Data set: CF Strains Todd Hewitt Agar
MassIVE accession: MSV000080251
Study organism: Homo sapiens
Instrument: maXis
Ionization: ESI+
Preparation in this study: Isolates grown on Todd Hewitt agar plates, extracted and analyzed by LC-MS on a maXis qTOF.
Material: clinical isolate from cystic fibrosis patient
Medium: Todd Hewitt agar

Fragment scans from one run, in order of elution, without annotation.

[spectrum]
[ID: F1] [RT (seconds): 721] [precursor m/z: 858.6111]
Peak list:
(858.609,999) (856.607,402)
(855.669,241) (854.608,307)
(727.990,214) (422.221,228)
(393.283,214) (390.151,195)
(365.170,198) (330.129,198)
(311.113,270) (309.100,343)
(293.173,396) (276.848,237)
(237.107,415) (229.142,221)
(227.071,208) (191.904,247)
(185.135,247) (175.142,208)
(117.093,204) (87.044,244)

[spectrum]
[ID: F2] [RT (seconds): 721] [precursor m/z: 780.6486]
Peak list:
(778.552,580) (777.553,999)
(776.539,157) (737.380,78)
(736.585,171) (735.580,101)
(665.429,116) (651.540,91)
(575.450,96) (524.399,104)
(522.397,140) (521.480,122)
(521.392,285) (462.346,80)
(410.276,134) (409.263,113)
(391.256,272) (363.265,89)
(279.916,95) (218.922,80)
(131.160,78) (88.980,83)

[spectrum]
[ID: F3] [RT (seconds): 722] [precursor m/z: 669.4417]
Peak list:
(669.440,999) (667.550,133)
(667.507,127) (666.626,107)
(645.412,104) (610.362,116)
(585.865,145) (530.377,104)
(503.235,114) (496.843,136)
(359.205,104) (353.228,153)
(311.293,249) (291.233,105)
(218.934,107) (199.055,113)
(177.165,116) (140.956,113)
(132.988,116) (130.161,109)
(120.965,120) (117.093,193)

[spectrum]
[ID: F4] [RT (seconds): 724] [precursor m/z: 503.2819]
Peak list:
(503.278,999) (501.371,240)
(501.328,135) (501.314,110)
(459.415,132) (457.281,137)
(445.269,105) (415.263,120)
(371.157,149) (355.246,116)
(319.334,106) (318.936,99)
(283.263,114) (279.090,112)
(265.173,116) (262.152,95)
(227.093,105) (216.920,106)
(216.095,114) (214.162,93)
(209.150,103) (106.968,114)

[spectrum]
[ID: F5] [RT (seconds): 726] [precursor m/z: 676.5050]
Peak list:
(676.505,999) (674.491,452)
(673.529,185) (672.579,180)
(617.598,182) (617.487,231)
(616.498,242) (614.470,234)
(595.516,256) (564.376,280)
(528.368,226) (511.258,185)
(483.380,256) (478.001,169)
(435.253,169) (352.239,427)
(252.869,169) (251.159,188)
(240.194,406) (153.054,166)
(133.085,169) (90.978,169)

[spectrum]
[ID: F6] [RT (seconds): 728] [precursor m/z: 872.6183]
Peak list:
(872.618,999) (870.602,140)
(869.784,44) (814.641,47)
(812.597,105) (810.816,41)
(607.434,42) (549.303,42)
(490.293,37) (430.262,38)
(381.111,37) (380.171,44)
(378.152,46) (370.265,37)
(363.180,41) (313.088,50)
(289.101,37) (249.112,40)
(200.949,43) (186.125,44)
(139.075,46) (99.080,42)

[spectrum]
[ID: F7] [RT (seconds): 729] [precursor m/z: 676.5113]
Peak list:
(676.512,999) (674.499,262)
(673.576,171) (640.400,153)
(617.510,171) (616.490,340)
(615.578,169) (594.518,153)
(522.333,140) (505.363,159)
(495.268,140) (482.389,210)
(399.242,147) (393.255,149)
(372.297,140) (371.168,194)
(370.257,161) (354.293,178)
(304.131,142) (251.170,147)
(240.194,303) (222.184,184)

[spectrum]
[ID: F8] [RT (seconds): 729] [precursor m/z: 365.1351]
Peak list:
(363.357,535) (362.315,416)
(322.323,666) (305.159,571)
(272.751,606) (261.172,999)
(231.284,440) (201.048,547)
(191.010,868) (178.990,690)
(171.085,892) (162.054,535)
(161.034,476) (161.013,714)
(159.077,583) (121.104,511)
(115.067,678) (103.023,476)
(90.974,464) (86.097,583)

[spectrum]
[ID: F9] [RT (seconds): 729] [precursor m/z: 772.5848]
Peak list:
(770.562,205) (715.513,122)
(665.416,231) (663.401,201)
(650.572,111) (619.391,122)
(454.287,163) (429.276,135)
(341.155,149) (339.142,113)
(324.153,113) (286.101,174)
(285.095,412) (283.081,124)
(267.087,999) (265.113,135)
(265.072,360) (263.097,117)
(233.177,179) (221.076,296)
(158.856,120) (130.085,136)

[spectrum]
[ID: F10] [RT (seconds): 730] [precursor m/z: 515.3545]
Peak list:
(515.356,999) (513.304,95)
(512.482,125) (487.354,102)
(471.370,85) (454.276,102)
(445.284,120) (439.168,83)
(400.490,114) (397.817,87)
(394.462,102) (371.167,123)
(281.838,94) (259.280,85)
(256.266,144) (254.171,104)
(249.217,101) (204.022,82)
(194.202,127) (193.076,108)
(175.041,123) (156.948,87)

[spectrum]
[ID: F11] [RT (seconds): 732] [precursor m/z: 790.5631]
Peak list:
(790.561,999) (789.005,123)
(786.579,172) (761.717,137)
(719.656,139) (678.426,129)
(672.563,123) (664.417,157)
(582.328,135) (577.394,145)
(562.378,119) (540.938,115)
(519.262,125) (488.283,123)
(467.202,141) (400.253,119)
(321.240,133) (302.008,123)
(217.194,119) (203.126,129)
(177.121,113) (115.070,129)

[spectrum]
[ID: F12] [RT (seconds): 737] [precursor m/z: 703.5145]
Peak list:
(703.515,999) (701.434,179)
(700.561,156) (668.119,150)
(645.356,244) (643.507,150)
(519.365,141) (517.341,136)
(507.374,134) (380.266,134)
(356.202,132) (324.190,217)
(323.184,132) (277.181,177)
(270.161,150) (243.288,141)
(181.087,174) (177.123,156)
(173.122,143) (157.100,154)
(144.103,170) (87.044,143)
